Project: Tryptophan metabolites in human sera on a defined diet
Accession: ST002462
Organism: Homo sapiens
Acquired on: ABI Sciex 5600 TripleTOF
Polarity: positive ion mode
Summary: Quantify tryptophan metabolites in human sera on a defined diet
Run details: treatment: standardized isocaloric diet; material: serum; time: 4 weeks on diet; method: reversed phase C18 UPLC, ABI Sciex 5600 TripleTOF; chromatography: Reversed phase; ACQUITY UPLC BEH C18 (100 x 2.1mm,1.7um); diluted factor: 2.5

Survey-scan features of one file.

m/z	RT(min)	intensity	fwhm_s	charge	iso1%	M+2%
423.303	15.87	1.7e2	18	-	-	-
489.378	15.87	1.6e2	25	1	33	-
382.269	15.87	1.6e2	16	-	-	-
410.343	15.87	1.4e2	16	-	-	-
255.256	15.87	7.4e1	23	-	-	-
342.315	15.91	1.5e2	76	-	-	-
397.272	15.91	9.2e1	18	-	-	-
487.350	15.91	8.9e1	21	-	-	-
431.407	15.91	6.9e1	11	-	-	-
294.271	15.91	6.9e1	18	-	-	-
182.173	15.95	3.2e2	21	-	-	-
319.298	15.95	2.1e2	14	-	-	-
211.209	15.95	2.0e2	18	-	-	-
235.230	15.95	1.9e2	11	-	-	-
344.328	15.95	1.8e2	9	-	-	-
203.195	15.95	1.6e2	14	-	-	-
329.807	15.95	1.5e2	7	-	-	-
385.875	15.95	1.4e2	23	-	-	-
253.242	15.95	1.3e2	9	-	-	-
217.216	15.95	1.2e2	28	-	-	-
298.305	15.95	1.2e2	14	-	-	-
493.436	15.95	1.1e2	16	-	-	-
425.833	15.95	8.4e1	28	-	-	-
175.165	15.99	1.7e2	23	-	-	-
103.964	15.99	5.7e1	23	-	-	-
155.120	15.99	4.5e1	23	-	-	-
149.147	16.02	6.7e2	12	-	-	-
341.343	16.02	6.4e2	16	-	-	-
210.206	16.02	6.3e2	14	-	-	-
159.624	16.02	5.8e2	16	-	-	-
182.170	16.02	5.7e2	21	-	-	-
196.189	16.02	5.3e2	12	-	-	-
238.242	16.02	5.0e2	12	-	-	-
305.189	16.02	4.7e2	14	-	-	-
186.076	16.02	4.6e2	21	-	-	-
189.182	16.02	4.4e2	14	-	-	-
121.111	16.02	4.4e2	12	-	-	-
296.289	16.02	4.2e2	12	-	-	-
151.161	16.02	4.1e2	14	-	-	-
335.161	16.02	4.1e2	16	1	30	-
161.147	16.02	4.0e2	12	-	-	-
212.221	16.02	3.9e2	16	-	-	-
179.161	16.02	3.9e2	12	-	-	-
114.101	16.02	3.8e2	18	-	-	-
321.350	16.02	3.6e2	18	-	-	-
128.118	16.02	3.5e2	14	-	-	-
171.172	16.02	3.4e2	7	-	-	-
267.295	16.02	3.3e2	12	-	-	-
163.163	16.02	3.3e2	9	-	-	-
137.145	16.02	3.3e2	14	-	-	-
251.151	16.02	3.2e2	16	-	-	-
153.141	16.02	3.0e2	12	-	-	-
364.255	16.02	3.0e2	18	-	-	-
168.152	16.02	2.9e2	16	-	-	-
393.258	16.02	2.7e2	28	-	-	-
193.177	16.02	2.5e2	12	-	-	-
342.818	16.02	2.5e2	14	-	-	-
95.093	16.02	2.4e2	14	-	-	-
417.415	16.02	2.3e2	14	-	-	-
399.305	16.02	2.2e2	14	-	-	-
188.073	16.02	2.1e2	9	-	-	-
207.194	16.02	2.1e2	14	-	-	-
205.106	16.02	2.1e2	14	-	-	-
123.127	16.02	2.0e2	21	-	-	-
220.134	16.02	2.0e2	14	-	-	-
97.109	16.02	2.0e2	12	-	-	-
399.357	16.02	1.8e2	16	-	-	-
221.174	16.02	1.5e2	28	-	-	-
403.322	16.02	1.3e2	30	-	-	-
127.123	16.02	1.3e2	11	-	-	-
341.131	16.02	1.3e2	32	-	-	-
113.105	16.02	1.2e2	18	-	-	-
90.515	16.02	1.1e2	9	-	-	-
107.094	16.02	1.0e2	23	-	-	-
133.112	16.02	1.0e2	30	-	-	-
234.116	16.02	1.0e2	30	-	-	-
119.095	16.02	9.7e1	14	-	-	-
100.964	16.02	9.0e1	28	-	-	-
136.073	16.02	7.8e1	14	-	-	-
111.090	16.02	7.1e1	37	-	-	-
167.086	16.06	1.3e2	133	-	-	-
229.165	16.06	8.8e1	11	-	-	-
249.209	16.06	8.2e1	23	-	-	-
280.193	16.06	8.1e1	23	-	-	-
164.160	16.06	8.1e1	32	-	-	-
100.083	16.06	7.5e1	32	-	-	-
445.364	16.06	6.4e1	18	-	-	-
105.078	16.06	5.3e1	28	-	-	-
359.355	16.14	2.9e2	18	-	-	-
236.191	16.14	1.1e2	34	-	-	-
277.246	16.14	9.8e1	18	-	-	-
461.378	16.14	9.4e1	23	-	-	-
215.146	16.14	7.5e1	34	-	-	-
57.056	16.14	5.8e1	64	-	-	-
431.401	16.18	9.5e1	21	-	-	-
295.261	16.18	6.5e1	28	-	-	-
354.293	16.22	2.6e2	11	-	-	-
251.263	16.22	1.5e2	9	-	-	-
228.219	16.25	2.7e2	11	-	-	-
226.203	16.25	2.0e2	11	-	-	-
